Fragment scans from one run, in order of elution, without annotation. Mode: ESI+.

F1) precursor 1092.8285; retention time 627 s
81.071 3
83.086 3
89.060 4
95.086 4
97.103 2
103.076 15
109.101 2
147.102 2
309.229 3
309.246 5
309.279 100
310.282 21
353.311 2

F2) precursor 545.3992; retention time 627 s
112.089 3
114.104 4
116.145 3
200.212 3
200.237 100
201.241 15
270.315 17
271.322 3

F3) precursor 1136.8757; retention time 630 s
81.071 4
83.087 4
89.060 6
95.018 3
95.086 4
97.103 3
103.076 30
133.088 2
147.104 6
309.229 3
309.278 100
310.282 19
353.313 2

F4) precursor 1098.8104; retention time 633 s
87.045 4
89.061 9
95.017 8
103.076 100
104.080 9
117.092 2
133.088 9
145.101 2
147.049 2
147.101 20
191.076 3
225.045 4
227.026 2
299.067 4
323.023 2
338.910 2
433.894 2
1098.811 75

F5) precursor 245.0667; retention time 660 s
114.092 100
116.972 19
118.968 27
124.087 53
155.070 23
155.975 16
157.086 17
158.117 22
181.046 20
190.048 15
198.221 18
208.883 24
226.893 48
230.890 25
234.900 16
235.895 43
240.874 25
245.071 35

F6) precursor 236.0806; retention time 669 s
84.961 12
111.046 8
113.965 10
155.070 46
155.977 8
163.028 18
169.933 20
173.081 12
183.912 26
193.100 10
201.926 23
203.941 23
213.922 100
214.085 12
214.926 7
219.933 11
231.937 16
236.080 50

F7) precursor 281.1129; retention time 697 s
89.061 31
107.071 41
147.057 6
175.053 18
193.097 34
208.883 25
213.890 5
215.903 5
219.076 100
220.083 15
226.896 13
231.899 44
236.882 20
237.087 40
241.886 7
253.881 32
254.891 5
259.896 25

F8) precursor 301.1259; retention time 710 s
84.961 3
140.070 4
143.106 4
155.072 5
195.898 8
206.890 14
213.909 5
224.902 21
251.890 38
254.851 13
267.899 8
268.854 6
269.854 13
274.863 4
274.904 5
277.867 5
278.876 5
301.125 100

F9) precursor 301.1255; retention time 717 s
84.961 4
155.072 4
195.898 5
206.890 4
224.902 15
235.873 3
251.889 21
252.890 3
254.852 6
267.851 3
267.900 4
269.855 3
278.876 4
279.872 3
301.126 100

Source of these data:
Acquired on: Q Exactive
Preparation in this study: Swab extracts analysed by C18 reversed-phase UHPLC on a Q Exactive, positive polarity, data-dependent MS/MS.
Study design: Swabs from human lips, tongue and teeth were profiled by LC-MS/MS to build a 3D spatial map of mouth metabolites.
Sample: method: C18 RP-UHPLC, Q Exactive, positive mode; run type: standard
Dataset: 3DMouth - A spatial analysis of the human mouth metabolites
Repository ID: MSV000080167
